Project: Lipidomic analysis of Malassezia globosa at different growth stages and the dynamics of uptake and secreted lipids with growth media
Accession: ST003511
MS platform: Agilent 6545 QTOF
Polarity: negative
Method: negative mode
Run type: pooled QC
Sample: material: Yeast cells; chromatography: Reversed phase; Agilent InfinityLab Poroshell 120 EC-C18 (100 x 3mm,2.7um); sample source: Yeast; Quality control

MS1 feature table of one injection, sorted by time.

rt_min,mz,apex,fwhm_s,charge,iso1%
24.27,429.304,2.2e3,11,-,-
24.27,399.313,1.4e3,13,-,-
24.27,431.301,1.2e3,14,-,-
24.28,460.334,1.3e3,5,-,-
24.28,528.453,1.2e3,12,-,-
24.29,414.327,1.2e3,10,-,-
24.29,593.130,1.1e3,6,-,-
24.29,413.309,3.2e3,11,-,-
24.29,813.600,1.1e3,18,-,-
24.30,515.323,2.4e3,11,-,-
24.30,461.329,2.2e3,13,1,44
24.30,163.003,1.0e3,16,-,-
24.30,755.625,1.9e3,9,-,-
24.30,502.365,1.3e3,8,-,-
24.31,967.803,1.1e3,3,-,-
24.31,502.325,1.0e3,7,-,-
24.31,294.182,1.0e3,6,-,-
24.32,517.320,1.3e3,11,-,-
24.32,1037.792,1.0e3,3,-,-
24.32,414.311,1.7e3,9,-,-
24.32,769.621,1.2e3,10,-,-
24.32,503.322,1.1e3,12,-,-
24.33,447.315,2.4e3,12,-,-
24.33,471.333,1.0e3,13,-,-
24.34,1602.374,1.2e3,13,-,-
24.34,559.314,1.2e3,10,-,-
24.35,487.363,2.0e3,10,-,-
24.35,1053.888,1.8e3,4,1,82
24.35,531.318,1.5e3,4,-,-
24.35,412.313,1.4e3,10,-,-
24.35,428.307,1.1e3,11,-,-
24.36,460.334,1.5e3,5,-,-
24.36,445.085,1.4e3,2,-,-
24.36,501.317,1.2e3,3,-,-
24.36,475.317,1.1e3,6,-,-
24.36,542.321,1.0e3,4,-,-
24.36,485.317,2.5e3,9,-,-
24.36,1981.461,1.4e3,3,1,40
24.36,373.065,1.2e3,4,-,-
24.36,756.627,1.2e3,9,1,45
24.37,527.449,2.5e3,11,-,-
24.37,309.174,1.2e3,20,-,-
24.37,454.295,1.1e3,2,-,-
24.37,167.038,1.2e3,4,-,-
24.37,1962.442,1.1e3,3,1,102
24.38,415.316,2.1e3,7,-,-
24.38,170.832,1.4e3,12,-,-
24.40,172.064,1.3e3,3,-,-
24.40,277.055,2.0e3,5,-,-
24.40,216.054,1.4e3,6,-,-
24.40,510.319,1.2e3,3,-,-
24.41,217.053,2.3e3,5,-,-
24.41,201.056,2.0e3,3,-,-
24.41,303.055,1.8e3,5,-,-
24.41,543.300,1.2e3,2,-,-
24.41,375.108,1.2e3,3,-,-
24.41,374.112,1.2e3,3,-,-
24.41,161.044,1.2e3,1,-,-
24.41,318.103,3.2e3,4,-,-
24.41,529.464,2.9e3,7,-,-
24.41,1176.783,2.5e3,5,1,48
24.41,190.004,2.0e3,4,-,-
24.41,173.061,1.7e3,4,-,-
24.41,493.340,1.2e3,7,1,45
24.41,146.991,1.0e3,4,-,-
24.41,263.057,1.0e3,5,-,-
24.42,265.052,2.3e3,4,-,-
24.42,276.057,2.1e3,2,-,-
24.42,104.021,1.9e3,5,-,-
24.42,204.056,1.8e3,4,-,-
24.42,317.107,1.6e3,4,-,-
24.42,247.062,1.4e3,5,-,-
24.42,292.055,1.4e3,5,-,-
24.42,288.112,1.3e3,4,-,-
24.42,289.058,2.5e3,6,-,-
24.42,305.103,1.8e3,3,-,-
24.42,275.057,1.7e3,5,-,-
24.42,289.109,1.5e3,4,-,-
24.42,175.057,1.1e3,3,-,-
24.43,139.007,2.1e3,2,-,-
24.43,114.005,2.0e3,5,-,-
24.43,157.014,1.6e3,5,-,-
24.43,404.103,1.5e3,5,-,-
24.43,713.578,1.2e3,10,1,44
24.43,685.546,1.2e3,6,-,-
24.44,203.001,1.3e3,8,-,-
24.44,479.288,1.0e3,12,-,-
24.44,261.005,1.3e3,8,-,-
24.45,265.148,1.5e3,18,-,-
24.45,176.004,1.4e3,4,-,-
24.45,425.259,1.0e3,5,-,-
24.46,713.622,1.7e3,17,-,-
24.46,530.468,1.4e3,6,-,-
24.46,475.314,1.1e3,10,-,-
24.46,142.924,1.1e3,6,-,-
24.46,1829.426,1.0e3,21,-,-
24.46,502.365,1.1e3,10,-,-
24.47,1529.353,1.2e3,9,-,-
24.48,458.311,2.8e3,5,-,-
24.49,1826.430,1.7e3,22,-,-
24.49,514.324,1.2e3,8,-,-
24.49,1528.355,1.1e3,17,-,-
24.49,207.010,1.0e3,6,-,-
24.50,415.324,1.7e3,5,-,-
24.50,299.046,1.8e3,5,-,-
24.50,431.033,1.2e3,10,-,-
24.51,372.068,2.4e3,3,-,-
24.51,460.334,1.3e3,5,-,-
24.52,501.362,3.1e3,6,-,-
24.52,415.309,2.5e3,8,-,-
24.52,444.322,1.7e3,7,-,-
24.52,1749.410,1.2e3,8,-,-
24.52,413.309,2.3e3,9,-,-
24.52,515.322,1.8e3,7,-,-
24.52,1529.356,1.1e3,10,1,75
24.52,1754.410,1.0e3,27,-,-
24.52,486.366,1.0e3,5,-,-
24.53,447.315,2.0e3,8,-,-
24.54,242.177,1.8e3,8,-,-
24.54,454.292,1.4e3,32,1,44
24.55,165.054,1.0e3,11,-,-
24.55,543.443,1.0e3,4,-,-
24.55,225.026,2.3e3,13,-,-
24.55,607.460,1.7e3,22,-,-
24.56,217.053,2.4e3,4,-,-
24.56,404.103,1.5e3,4,-,-
24.56,246.066,1.2e3,2,-,-
24.56,231.047,1.1e3,5,-,-
24.56,357.014,1.1e3,31,-,-
24.56,201.057,1.9e3,2,-,-
24.56,216.054,1.7e3,4,-,-
24.56,289.109,1.5e3,5,-,-
24.57,115.002,2.6e3,7,-,-
24.57,730.621,2.4e3,57,-,-
24.57,165.001,2.0e3,4,-,-
24.57,303.055,1.9e3,2,-,-
24.57,117.000,1.6e3,4,-,-
24.57,317.107,1.5e3,3,-,-
24.57,1028.871,1.1e3,27,-,-
24.57,1175.780,2.8e3,22,-,-
24.57,175.003,1.7e3,14,-,-
24.57,304.107,1.4e3,2,-,-
24.58,319.100,3.2e3,4,-,-
24.58,144.052,2.9e3,6,-,-
24.58,289.059,2.8e3,5,-,-
24.58,200.060,1.8e3,3,-,-
24.58,190.004,1.7e3,5,-,-
24.58,292.055,1.5e3,6,-,-
24.58,132.013,1.4e3,3,-,-
24.58,156.014,1.2e3,7,-,-
24.58,104.021,1.9e3,6,-,-
24.58,189.022,1.2e3,2,-,-
24.58,297.154,1.2e3,10,-,-
24.58,288.112,1.1e3,4,-,-
24.58,954.666,1.0e3,9,-,-
24.59,202.998,1.3e3,5,-,-
24.60,381.233,1.4e3,7,-,-
24.60,373.065,1.7e3,6,-,-
24.60,953.665,1.5e3,9,-,-
24.61,314.080,2.9e3,9,-,-
24.61,337.207,2.1e3,25,-,-
24.61,747.619,1.3e3,36,-,-
24.61,515.322,1.3e3,5,-,-
24.61,167.038,1.3e3,7,-,-
24.61,166.042,2.5e3,7,-,-
24.61,315.077,2.0e3,10,-,-
24.61,129.020,1.6e3,3,-,-
24.62,149.010,2.8e3,26,-,-
24.62,415.307,2.0e3,5,-,-
24.62,447.315,1.8e3,5,1,34
24.62,457.320,1.6e3,7,-,-
24.62,1750.413,1.6e3,34,-,-
24.62,272.984,1.1e3,5,-,-
24.62,241.058,2.0e3,10,-,-
24.62,370.298,1.3e3,1,-,-
24.63,1753.410,1.3e3,36,-,-
24.63,514.326,1.0e3,4,-,-
24.63,1678.392,1.5e3,19,-,-
24.63,218.929,1.3e3,5,-,-
24.64,701.586,1.1e3,9,1,51
24.65,509.318,2.4e3,38,-,-
24.65,1751.412,1.8e3,22,-,-
24.65,1602.374,1.0e3,16,-,-
24.65,461.313,2.0e3,4,-,-
24.67,128.999,1.8e3,12,-,-
24.67,202.002,1.5e3,3,-,-
24.67,190.004,1.6e3,6,-,-
24.68,217.052,2.0e3,4,-,-
24.68,191.015,1.8e3,19,-,-
24.68,251.056,1.3e3,2,-,-
24.68,177.001,1.3e3,3,-,-
24.68,163.003,1.0e3,15,-,-
24.68,200.059,1.6e3,5,-,-
24.68,305.104,1.5e3,4,-,-
24.68,220.052,1.2e3,3,-,-
24.68,305.064,1.0e3,5,-,-
24.69,319.101,2.8e3,3,-,-
24.69,113.003,2.0e3,4,-,-
24.69,172.065,1.4e3,2,-,-
24.69,458.305,1.3e3,2,-,-
24.69,202.019,1.2e3,4,-,-
24.70,277.055,3.2e3,4,-,-
24.70,275.057,2.0e3,4,-,-
24.70,247.062,1.1e3,15,-,-
24.70,276.059,2.8e3,2,-,-
24.70,173.061,2.0e3,3,-,-
24.70,157.013,1.5e3,14,-,-
24.70,174.007,1.4e3,8,-,-
24.71,318.104,2.5e3,6,-,-
24.71,205.014,2.4e3,4,-,-
24.71,289.109,1.6e3,4,-,-
24.72,104.997,2.4e3,8,-,-
24.72,461.331,1.2e3,5,1,45
24.73,458.316,2.0e3,4,-,-
24.73,190.019,1.8e3,2,-,-
24.73,485.317,1.1e3,2,-,-
24.73,167.836,1.1e3,9,-,-
24.74,515.323,1.1e3,7,-,-
24.74,443.301,1.0e3,21,-,-
24.74,551.255,1.0e3,16,-,-
24.75,415.319,2.7e3,4,-,-
24.75,413.309,1.4e3,2,-,-
24.75,489.316,1.0e3,2,-,-
24.75,298.048,2.4e3,13,-,-
24.75,501.362,2.2e3,4,-,-
24.75,500.365,1.2e3,5,-,-
24.77,112.007,1.9e3,3,-,-
24.77,203.000,1.4e3,5,-,-
24.77,132.995,1.2e3,8,-,-
24.77,307.046,1.1e3,2,-,-
24.78,318.104,2.6e3,3,-,-
24.78,725.644,1.9e3,22,-,-
24.78,304.107,1.7e3,4,-,-
24.78,264.056,2.2e3,4,-,-
24.79,217.051,1.9e3,3,-,-
24.79,102.005,1.5e3,4,-,-
24.79,291.070,1.3e3,4,-,-
24.80,305.104,2.0e3,4,-,-
24.81,172.064,1.5e3,3,-,-
24.82,170.833,1.2e3,9,-,-
24.82,709.648,1.2e3,4,-,-
24.85,104.021,2.0e3,11,-,-
24.85,204.017,1.7e3,3,-,-
24.85,219.065,1.0e3,4,-,-
24.86,115.002,3.0e3,3,-,-
24.86,146.012,1.5e3,3,-,-
24.86,104.001,1.3e3,3,-,-
24.86,129.054,1.0e3,4,-,-
24.86,147.009,2.1e3,8,-,-
24.87,217.053,1.8e3,29,-,-
24.88,128.001,1.6e3,10,-,-
24.88,263.058,1.0e3,12,-,-
24.89,132.868,2.1e3,4,-,-
24.89,567.380,1.2e3,2,-,-
24.90,461.329,1.2e3,2,-,-
24.90,218.993,1.0e3,6,-,-
24.91,158.975,1.0e3,8,-,-
24.91,102.061,1.2e3,2,-,-
24.92,276.058,2.5e3,3,-,-
24.92,103.002,2.4e3,9,-,-
24.92,133.010,2.4e3,8,-,-
24.92,132.014,1.5e3,26,-,-
24.93,968.005,2.6e3,5,-,-
24.94,404.103,1.2e3,2,-,-
24.94,315.077,1.2e3,12,-,-
24.94,251.056,1.0e3,4,-,-
24.95,232.013,1.1e3,6,-,-
24.96,415.317,1.4e3,2,-,-
24.96,136.863,1.2e3,3,-,-
24.98,117.000,1.2e3,3,-,-
24.99,272.984,1.4e3,18,-,-
25.00,161.063,1.4e3,4,-,-
25.00,129.021,1.6e3,5,-,-
25.01,136.891,1.0e3,5,-,-
25.03,165.002,1.7e3,7,-,-
25.03,276.058,2.4e3,11,-,-
25.04,190.004,1.4e3,2,-,-
25.06,274.060,1.4e3,2,-,-
25.10,102.005,1.1e3,6,-,-
25.11,203.002,1.6e3,6,-,-
25.11,173.061,1.3e3,8,-,-
25.13,139.007,1.7e3,8,-,-
25.17,337.207,1.7e3,2,-,-
25.19,104.001,1.5e3,2,-,-
25.19,161.063,1.3e3,9,-,-
25.19,415.317,1.3e3,25,-,-
25.21,147.065,1.3e3,3,-,-
25.21,102.061,1.1e3,2,-,-
25.24,103.057,2.3e3,23,-,-
25.26,217.052,1.5e3,14,-,-
25.27,304.107,1.3e3,4,-,-
25.28,471.382,1.9e3,5,-,-
25.29,217.054,1.3e3,5,-,-
25.31,129.004,1.4e3,3,-,-
25.33,190.005,1.2e3,2,-,-
25.34,132.014,1.7e3,3,-,-
25.34,165.001,1.5e3,2,-,-
25.35,203.000,1.4e3,4,-,-
25.36,206.056,1.2e3,4,-,-
25.41,187.003,1.5e3,9,-,-
25.41,149.009,1.4e3,5,-,-
25.41,134.894,1.2e3,5,-,-
25.42,272.984,1.2e3,2,-,-
25.51,955.971,1.7e3,27,-,-
25.56,147.009,1.7e3,2,-,-
25.56,203.002,1.2e3,5,-,-
25.56,112.007,1.1e3,6,-,-
25.56,520.911,1.3e3,2,-,-
25.57,132.014,1.3e3,2,-,-
25.59,384.935,1.2e3,4,-,-
25.59,233.009,1.2e3,5,-,-
25.60,217.053,1.4e3,7,-,-
25.60,371.066,1.0e3,5,-,-
25.63,472.317,1.4e3,3,-,-
25.63,201.056,1.1e3,7,-,-
25.67,157.015,1.2e3,3,-,-
25.69,272.985,1.8e3,4,-,-
25.75,1647.984,1.0e3,4,-,-
25.77,203.000,1.1e3,2,-,-
25.78,146.012,1.0e3,10,-,-
25.79,358.983,1.1e3,12,-,-
25.80,261.004,1.0e3,4,-,-
25.85,116.928,1.2e3,3,-,-
25.86,175.003,1.0e3,14,-,-
25.87,102.957,1.3e3,5,-,-
25.89,131.052,1.3e3,2,-,-
25.90,177.002,1.1e3,7,-,-
25.91,304.051,1.2e3,5,-,-
25.93,149.009,1.3e3,6,-,-
25.93,306.919,1.1e3,5,-,-
25.95,415.312,1.7e3,9,-,-
25.96,454.292,1.1e3,4,-,-
25.98,510.321,1.0e3,2,-,-
26.02,174.007,1.0e3,4,-,-
26.03,415.321,1.4e3,2,-,-
26.04,284.268,1.1e3,2,-,-
26.04,747.619,1.0e3,10,-,-
26.04,187.004,1.5e3,10,-,-
26.04,129.975,1.1e3,2,-,-
26.07,132.867,2.4e3,33,-,-
26.07,119.051,1.0e3,11,-,-
26.08,102.957,1.2e3,10,-,-
26.08,415.315,1.4e3,4,-,-
26.09,415.309,1.5e3,2,-,-
26.12,129.003,1.5e3,2,-,-
26.13,242.176,1.0e3,1,-,-
26.15,104.001,1.6e3,2,-,-
26.16,157.015,1.3e3,3,-,-
26.18,129.021,1.4e3,6,-,-
26.18,136.862,1.2e3,4,-,-
26.18,206.057,1.1e3,10,-,-
26.20,128.999,1.8e3,4,-,-
26.21,233.009,1.1e3,1,-,-
26.21,415.322,1.2e3,5,-,-
26.23,103.002,1.8e3,4,-,-
26.23,132.013,1.3e3,2,-,-
26.26,180.973,1.5e3,6,-,-
26.27,458.317,1.1e3,5,-,-
26.28,104.021,1.8e3,5,-,-
26.28,217.051,1.0e3,2,-,-
26.29,454.292,1.5e3,4,-,-
26.29,762.603,1.1e3,15,-,-
26.30,276.058,1.3e3,3,-,-
26.31,242.177,1.0e3,5,-,-
26.34,204.017,1.5e3,6,-,-
26.36,240.061,1.7e3,4,-,-
26.36,114.005,1.0e3,2,-,-
26.40,415.321,1.2e3,7,-,-
26.40,417.323,1.4e3,17,-,-
26.40,1647.986,1.0e3,4,-,-
26.43,102.957,1.6e3,1,-,-
26.44,316.948,1.8e3,14,-,-
26.46,242.176,1.1e3,4,-,-
26.47,358.982,1.1e3,3,-,-
26.47,187.004,1.0e3,3,-,-
26.48,566.382,2.0e3,29,-,-
26.48,241.058,1.1e3,7,-,-
26.49,304.051,1.2e3,2,-,-
26.49,217.054,1.0e3,13,-,-
26.50,509.318,1.7e3,8,-,-
26.50,415.310,1.5e3,3,-,-
26.51,272.984,1.1e3,7,-,-
26.51,415.321,1.5e3,3,-,-
26.51,520.910,1.2e3,39,-,-
26.53,139.007,1.6e3,3,-,-
26.53,276.058,1.1e3,7,-,-
26.55,248.961,3.0e3,34,-,-
26.55,314.080,1.4e3,4,-,-
26.58,415.312,1.4e3,4,-,-
26.59,149.009,1.5e3,11,-,-
26.60,169.834,1.9e3,2,-,-
26.62,982.989,1.3e3,6,-,-
26.62,157.015,1.2e3,6,-,-
26.62,167.836,1.1e3,3,-,-
26.63,384.935,1.4e3,26,-,-
26.64,134.865,2.7e3,30,-,-
26.66,116.928,1.4e3,2,-,-
26.67,305.048,1.0e3,2,-,-
26.68,429.268,1.3e3,2,-,-
26.69,415.308,1.7e3,5,-,-
